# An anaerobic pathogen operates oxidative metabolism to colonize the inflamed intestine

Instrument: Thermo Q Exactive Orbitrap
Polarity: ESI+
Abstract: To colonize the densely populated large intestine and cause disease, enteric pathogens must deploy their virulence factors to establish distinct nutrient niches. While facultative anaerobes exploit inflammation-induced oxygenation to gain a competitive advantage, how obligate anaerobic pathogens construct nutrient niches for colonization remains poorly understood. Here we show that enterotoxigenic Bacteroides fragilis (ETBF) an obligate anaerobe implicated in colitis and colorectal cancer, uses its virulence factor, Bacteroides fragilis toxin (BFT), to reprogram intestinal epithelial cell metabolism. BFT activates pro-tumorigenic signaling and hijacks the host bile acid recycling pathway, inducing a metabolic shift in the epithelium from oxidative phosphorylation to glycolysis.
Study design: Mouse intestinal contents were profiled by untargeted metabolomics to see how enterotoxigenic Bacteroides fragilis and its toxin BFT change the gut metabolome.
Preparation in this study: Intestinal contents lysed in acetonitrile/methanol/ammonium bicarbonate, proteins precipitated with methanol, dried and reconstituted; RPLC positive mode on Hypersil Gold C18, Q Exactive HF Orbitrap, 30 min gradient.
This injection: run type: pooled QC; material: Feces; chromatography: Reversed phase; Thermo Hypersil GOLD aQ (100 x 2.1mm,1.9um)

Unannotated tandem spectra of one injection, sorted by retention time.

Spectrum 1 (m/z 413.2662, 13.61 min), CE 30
strong (>30%): 413.266
weak (<5%): 413.395

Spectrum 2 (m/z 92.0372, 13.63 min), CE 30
strong (>30%): 52.019 89.002
medium (5-30%): 60.699 66.641 92.037

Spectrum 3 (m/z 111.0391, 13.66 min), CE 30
strong (>30%): 88.005
medium (5-30%): 70.065

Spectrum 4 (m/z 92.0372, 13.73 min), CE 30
strong (>30%): 52.019
medium (5-30%): 67.549 86.325 89.002 92.037

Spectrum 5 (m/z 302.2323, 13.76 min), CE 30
strong (>30%): 61.926 167.071 174.008 180.078

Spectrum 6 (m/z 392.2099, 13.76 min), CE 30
strong (>30%): 57.070 81.070 149.024 209.112 275.200 357.173
medium (5-30%): 84.012 96.045 355.100

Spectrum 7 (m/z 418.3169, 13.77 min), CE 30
strong (>30%): 123.117 130.050 148.060 319.228 327.981 337.238 400.324

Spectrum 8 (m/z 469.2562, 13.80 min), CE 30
strong (>30%): 95.086 98.984 131.086 140.075 173.021 181.778 210.797

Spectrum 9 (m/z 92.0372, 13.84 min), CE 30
strong (>30%): 52.019 89.003

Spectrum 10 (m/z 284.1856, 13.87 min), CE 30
strong (>30%): 65.992 131.168 211.036 265.052 269.808

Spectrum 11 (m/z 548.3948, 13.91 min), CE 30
strong (>30%): 51.495 210.701 327.765

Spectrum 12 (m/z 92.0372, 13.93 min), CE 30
strong (>30%): 52.019
medium (5-30%): 52.698 89.003 90.162 92.037

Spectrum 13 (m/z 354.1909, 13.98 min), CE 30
strong (>30%): 209.040 267.235 291.122 308.896

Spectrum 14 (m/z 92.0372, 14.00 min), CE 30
strong (>30%): 52.019 89.002
medium (5-30%): 64.740 67.956 71.341 71.411

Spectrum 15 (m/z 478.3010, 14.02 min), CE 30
strong (>30%): 50.009 56.262 64.433 75.546 209.626 254.561 400.425

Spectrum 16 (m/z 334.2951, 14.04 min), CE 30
strong (>30%): 58.346 69.561 72.281 135.764 145.564 192.552 208.458 303.491

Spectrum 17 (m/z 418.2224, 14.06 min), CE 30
strong (>30%): 81.070 95.086 122.027 123.116 161.133 179.144 319.227 333.202 337.236 355.250

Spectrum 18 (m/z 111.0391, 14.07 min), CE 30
strong (>30%): 70.065 88.005
medium (5-30%): 78.999 97.010 98.902

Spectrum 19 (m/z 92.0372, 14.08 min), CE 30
strong (>30%): 52.019
medium (5-30%): 54.068 59.305 64.241 89.002 90.418

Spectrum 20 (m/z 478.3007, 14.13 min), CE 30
strong (>30%): 85.874 106.938 111.153 149.837 179.116 227.128 321.674 415.234

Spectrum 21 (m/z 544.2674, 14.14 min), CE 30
strong (>30%): 544.268
weak (<5%): 141.137 210.169 210.188

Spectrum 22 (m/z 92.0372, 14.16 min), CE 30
strong (>30%): 52.019
medium (5-30%): 50.056 89.002 92.037

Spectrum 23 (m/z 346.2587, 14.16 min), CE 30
strong (>30%): 51.107 68.110 77.774 81.070 123.445 135.189 144.809 157.492 209.595

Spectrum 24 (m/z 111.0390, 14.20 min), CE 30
strong (>30%): 88.005
medium (5-30%): 62.062 70.065 73.043 74.004 78.999 89.067 97.010 99.917

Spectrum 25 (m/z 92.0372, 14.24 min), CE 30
strong (>30%): 52.019
medium (5-30%): 68.602 89.002 92.037

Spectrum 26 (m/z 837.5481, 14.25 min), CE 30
strong (>30%): 429.261
medium (5-30%): 431.277

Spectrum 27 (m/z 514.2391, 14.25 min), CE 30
strong (>30%): 107.967 429.261 451.243
medium (5-30%): 444.015 514.238

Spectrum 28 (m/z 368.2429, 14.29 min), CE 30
strong (>30%): 118.002 178.101 209.916 305.174 368.246

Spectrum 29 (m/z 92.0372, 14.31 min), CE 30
strong (>30%): 52.019
medium (5-30%): 69.684 89.002 92.038

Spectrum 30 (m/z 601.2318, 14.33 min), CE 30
strong (>30%): 107.967 431.278
medium (5-30%): 74.887 131.093 192.945 281.163 325.369 456.690 516.257 538.233

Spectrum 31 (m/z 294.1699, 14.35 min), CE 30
strong (>30%): 123.941 212.258
medium (5-30%): 118.003 254.944

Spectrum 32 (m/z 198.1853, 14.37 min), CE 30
strong (>30%): 198.185
weak (<5%): 71.797 89.723 125.210 128.971 185.694 187.177 193.710

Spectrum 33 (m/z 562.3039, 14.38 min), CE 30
strong (>30%): 208.617 411.287 429.297
medium (5-30%): 52.602 112.387 127.203 199.728

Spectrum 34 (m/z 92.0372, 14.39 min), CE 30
strong (>30%): 52.019
medium (5-30%): 54.418 86.484 89.002

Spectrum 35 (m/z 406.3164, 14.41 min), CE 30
strong (>30%): 76.671 103.461 196.667 209.313 227.531 289.632 354.162

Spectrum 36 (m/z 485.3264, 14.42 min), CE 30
strong (>30%): 78.975 86.873 179.982 348.874 439.316 485.319

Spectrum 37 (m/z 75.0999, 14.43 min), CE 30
strong (>30%): 75.100
medium (5-30%): 72.028
weak (<5%): 58.029 63.023 65.718

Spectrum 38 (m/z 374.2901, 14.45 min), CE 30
strong (>30%): 356.267
medium (5-30%): 109.100

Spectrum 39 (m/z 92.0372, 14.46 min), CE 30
strong (>30%): 52.019
medium (5-30%): 55.594

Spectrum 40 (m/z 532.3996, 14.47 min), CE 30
strong (>30%): 107.966 277.922 473.322
medium (5-30%): 392.980

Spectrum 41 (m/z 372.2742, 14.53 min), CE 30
strong (>30%): 52.734 75.599 107.966 316.609

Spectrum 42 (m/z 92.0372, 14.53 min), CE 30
strong (>30%): 52.019
medium (5-30%): 54.403 59.260 64.473 65.520 70.135 79.532 85.403 89.002 92.037

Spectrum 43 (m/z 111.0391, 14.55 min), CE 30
strong (>30%): 88.005
medium (5-30%): 55.055 70.065 78.999

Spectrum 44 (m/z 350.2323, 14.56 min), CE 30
strong (>30%): 51.656 55.779 56.843 79.540 85.826 92.350 205.307 208.435 208.458 303.493

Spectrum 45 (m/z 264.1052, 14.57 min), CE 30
strong (>30%): 78.234 111.561 212.407

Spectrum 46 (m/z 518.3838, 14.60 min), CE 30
strong (>30%): 177.164 211.218 437.308 455.314 465.301 483.312 501.322
medium (5-30%): 177.214 492.931

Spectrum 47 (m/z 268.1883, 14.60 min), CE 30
strong (>30%): 250.177 268.188
medium (5-30%): 209.066
weak (<5%): 66.098 175.005 209.085 245.229

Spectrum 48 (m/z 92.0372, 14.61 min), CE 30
strong (>30%): 52.019
medium (5-30%): 55.766 74.755 89.002 90.509

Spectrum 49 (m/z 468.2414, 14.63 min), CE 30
strong (>30%): 60.039 67.054 79.054 91.054 105.070 117.070 119.086 125.055 208.875 303.730

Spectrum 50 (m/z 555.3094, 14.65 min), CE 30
strong (>30%): 555.309
medium (5-30%): 59.959 85.029 92.864 130.050

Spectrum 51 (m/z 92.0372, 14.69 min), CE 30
strong (>30%): 52.019 89.002
medium (5-30%): 92.037

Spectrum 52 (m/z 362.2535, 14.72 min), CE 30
strong (>30%): 107.967
medium (5-30%): 192.945 208.819 208.840 327.025

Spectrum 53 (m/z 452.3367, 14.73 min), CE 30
strong (>30%): 332.134 395.101 396.107
medium (5-30%): 55.997 83.050 165.031 175.015 190.928 378.094 381.251

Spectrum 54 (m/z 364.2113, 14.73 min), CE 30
strong (>30%): 79.817 100.396 100.786 109.613 141.932 235.097 306.419
medium (5-30%): 128.441

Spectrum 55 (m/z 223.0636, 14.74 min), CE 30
strong (>30%): 223.064
medium (5-30%): 207.034 209.012
weak (<5%): 81.071 145.101 147.840 149.023 205.159

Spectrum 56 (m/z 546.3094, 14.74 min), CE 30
strong (>30%): 413.305
medium (5-30%): 133.036 209.876 229.158 303.234 395.298 431.316 457.164

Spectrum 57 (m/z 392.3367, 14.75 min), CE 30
strong (>30%): 149.024 208.487
medium (5-30%): 61.555 66.676 67.180 71.216 73.768 238.548 247.133 301.115

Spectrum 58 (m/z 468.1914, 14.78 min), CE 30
strong (>30%): 99.972 141.087 331.130 392.127 393.147 395.101 451.164

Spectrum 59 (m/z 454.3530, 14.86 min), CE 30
strong (>30%): 255.603 454.352

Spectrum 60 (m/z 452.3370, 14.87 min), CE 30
strong (>30%): 452.337
medium (5-30%): 381.316
weak (<5%): 328.174

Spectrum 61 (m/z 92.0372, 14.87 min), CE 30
strong (>30%): 52.019
medium (5-30%): 61.562 65.026 89.003

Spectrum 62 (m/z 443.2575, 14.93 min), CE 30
strong (>30%): 235.169
medium (5-30%): 208.985 217.159
weak (<5%): 235.196

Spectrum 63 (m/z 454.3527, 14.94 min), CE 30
strong (>30%): 454.353
medium (5-30%): 355.263
weak (<5%): 55.892 262.857

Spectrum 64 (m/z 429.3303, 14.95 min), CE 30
strong (>30%): 356.267 358.273 376.283
medium (5-30%): 340.265 374.278 429.333
weak (<5%): 355.266 357.270

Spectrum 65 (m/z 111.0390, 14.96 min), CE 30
strong (>30%): 88.005
medium (5-30%): 70.065 78.999 83.061

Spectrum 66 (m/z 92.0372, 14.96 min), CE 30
strong (>30%): 52.019
medium (5-30%): 65.026 68.989 89.002 92.037

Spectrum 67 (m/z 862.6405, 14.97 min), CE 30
strong (>30%): 454.353

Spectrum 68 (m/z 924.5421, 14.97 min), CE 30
strong (>30%): 431.278 516.255
medium (5-30%): 107.967 453.258

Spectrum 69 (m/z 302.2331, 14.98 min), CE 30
strong (>30%): 165.091 251.848 256.270

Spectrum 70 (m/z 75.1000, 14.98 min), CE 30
strong (>30%): 75.100
weak (<5%): 53.094 58.029 72.028

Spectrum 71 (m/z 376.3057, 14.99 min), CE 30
strong (>30%): 98.985 210.076 273.776 352.657

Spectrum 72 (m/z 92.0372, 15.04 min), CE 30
strong (>30%): 52.019
medium (5-30%): 55.094 88.604 89.002 92.037

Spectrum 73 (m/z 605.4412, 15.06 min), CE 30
strong (>30%): 62.717 76.400 107.967 127.096 209.715 209.735 435.250

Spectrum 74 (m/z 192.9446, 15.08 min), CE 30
strong (>30%): 107.967
medium (5-30%): 137.096 175.148
weak (<5%): 95.086 147.117 151.950 175.113

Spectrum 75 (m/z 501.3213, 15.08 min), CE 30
strong (>30%): 56.931 107.967 161.133 185.134 187.148 294.301 419.292 465.299 483.310 501.314

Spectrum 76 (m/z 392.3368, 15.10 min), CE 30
strong (>30%): 95.085 149.023 328.273 356.266 374.277
medium (5-30%): 86.918 112.855 245.206 384.846

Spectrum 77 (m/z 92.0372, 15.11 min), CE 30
strong (>30%): 52.019
medium (5-30%): 65.026 75.033 89.002 92.037

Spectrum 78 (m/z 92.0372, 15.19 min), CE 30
strong (>30%): 52.019
medium (5-30%): 65.026 72.955 89.002 92.037

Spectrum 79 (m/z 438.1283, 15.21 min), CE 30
strong (>30%): 159.053 184.851 211.905 229.217

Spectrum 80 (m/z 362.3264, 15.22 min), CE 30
strong (>30%): 107.967
medium (5-30%): 192.945

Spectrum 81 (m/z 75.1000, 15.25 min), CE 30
strong (>30%): 75.100
weak (<5%): 72.028

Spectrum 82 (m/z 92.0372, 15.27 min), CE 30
strong (>30%): 52.019
medium (5-30%): 65.026 89.003 92.037

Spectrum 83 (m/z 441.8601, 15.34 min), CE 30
strong (>30%): 107.967
weak (<5%): 356.160

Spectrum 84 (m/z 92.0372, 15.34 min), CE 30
strong (>30%): 52.019
medium (5-30%): 50.681 55.320 75.385 89.003 92.037

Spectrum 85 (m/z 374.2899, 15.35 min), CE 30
strong (>30%): 356.266
medium (5-30%): 58.308 69.737 82.317 136.584 212.189

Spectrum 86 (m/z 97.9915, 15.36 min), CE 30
strong (>30%): 56.965 81.071
medium (5-30%): 56.943 70.065 77.999 87.004

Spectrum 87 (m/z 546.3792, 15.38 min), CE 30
strong (>30%): 61.330 107.966 152.011 211.819

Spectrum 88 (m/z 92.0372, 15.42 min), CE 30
strong (>30%): 52.019
medium (5-30%): 65.026 89.002 92.037

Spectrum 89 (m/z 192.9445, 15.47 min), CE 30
strong (>30%): 107.967
medium (5-30%): 137.096 175.149
weak (<5%): 135.117 147.118 151.951

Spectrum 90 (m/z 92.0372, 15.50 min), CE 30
strong (>30%): 52.019
medium (5-30%): 81.992 89.003 92.037

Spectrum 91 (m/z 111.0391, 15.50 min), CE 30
strong (>30%): 88.005
medium (5-30%): 70.065 78.999 97.010

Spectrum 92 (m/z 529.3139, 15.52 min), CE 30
strong (>30%): 529.314
medium (5-30%): 87.052 89.080 107.967 252.764 362.331 488.243
weak (<5%): 158.885 194.111

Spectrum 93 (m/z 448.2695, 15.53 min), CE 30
strong (>30%): 107.967
medium (5-30%): 192.945 197.081 208.832 277.922
weak (<5%): 385.199

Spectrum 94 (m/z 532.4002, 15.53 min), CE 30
strong (>30%): 107.967
medium (5-30%): 95.971 192.944 249.852 277.923 362.897

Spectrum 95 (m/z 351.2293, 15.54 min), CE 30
strong (>30%): 92.315 129.956 261.222

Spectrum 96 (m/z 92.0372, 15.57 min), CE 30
strong (>30%): 52.019 89.002
medium (5-30%): 65.026 68.941

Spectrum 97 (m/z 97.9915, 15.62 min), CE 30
strong (>30%): 56.965 81.071
medium (5-30%): 56.943 61.911 72.067 72.937 87.004

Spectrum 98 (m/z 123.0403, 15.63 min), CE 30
strong (>30%): 81.070 95.050

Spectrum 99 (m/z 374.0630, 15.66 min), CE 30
strong (>30%): 53.896 98.984 130.099 356.267

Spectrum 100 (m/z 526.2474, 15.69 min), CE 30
strong (>30%): 107.967 197.081
medium (5-30%): 215.045 237.111 356.883

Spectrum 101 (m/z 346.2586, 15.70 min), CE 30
strong (>30%): 74.430 77.314 82.570 107.967 130.724 169.734 187.827 209.431

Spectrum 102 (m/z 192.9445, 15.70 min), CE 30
strong (>30%): 107.967
medium (5-30%): 137.096 175.148
weak (<5%): 133.101

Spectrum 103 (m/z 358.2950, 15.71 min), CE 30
strong (>30%): 62.032 115.886 248.861 277.214

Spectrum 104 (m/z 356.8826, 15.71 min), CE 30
strong (>30%): 107.967
medium (5-30%): 208.867 208.887

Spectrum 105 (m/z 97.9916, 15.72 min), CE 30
strong (>30%): 56.965 77.999 81.071 87.005
medium (5-30%): 56.942 70.065 72.937

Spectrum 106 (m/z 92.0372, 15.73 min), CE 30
strong (>30%): 52.019
medium (5-30%): 57.665 89.002

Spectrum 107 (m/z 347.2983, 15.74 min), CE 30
strong (>30%): 85.029 347.298
medium (5-30%): 59.975 63.995

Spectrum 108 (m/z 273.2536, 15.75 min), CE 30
strong (>30%): 212.936 228.196
medium (5-30%): 54.927

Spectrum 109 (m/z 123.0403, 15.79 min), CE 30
strong (>30%): 81.070 95.050

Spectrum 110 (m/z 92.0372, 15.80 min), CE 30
strong (>30%): 52.019
medium (5-30%): 61.952 66.022 77.881 89.003

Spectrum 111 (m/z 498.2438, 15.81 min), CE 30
strong (>30%): 413.267 435.249 498.244
medium (5-30%): 107.967

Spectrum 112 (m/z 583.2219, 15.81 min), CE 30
strong (>30%): 413.267 435.248 498.242 520.226
medium (5-30%): 107.967

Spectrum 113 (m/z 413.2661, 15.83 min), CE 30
strong (>30%): 413.266
weak (<5%): 413.396

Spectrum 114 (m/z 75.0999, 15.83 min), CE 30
strong (>30%): 75.100
weak (<5%): 50.990 55.569 72.028

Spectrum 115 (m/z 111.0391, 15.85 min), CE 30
strong (>30%): 88.005
medium (5-30%): 70.065 78.999 97.010

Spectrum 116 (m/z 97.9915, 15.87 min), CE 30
strong (>30%): 56.965 77.999 81.070
medium (5-30%): 87.004

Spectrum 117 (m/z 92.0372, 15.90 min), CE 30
strong (>30%): 52.019
medium (5-30%): 57.974 65.026 79.997 89.002 92.037

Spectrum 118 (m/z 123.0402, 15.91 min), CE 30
strong (>30%): 81.070 95.049
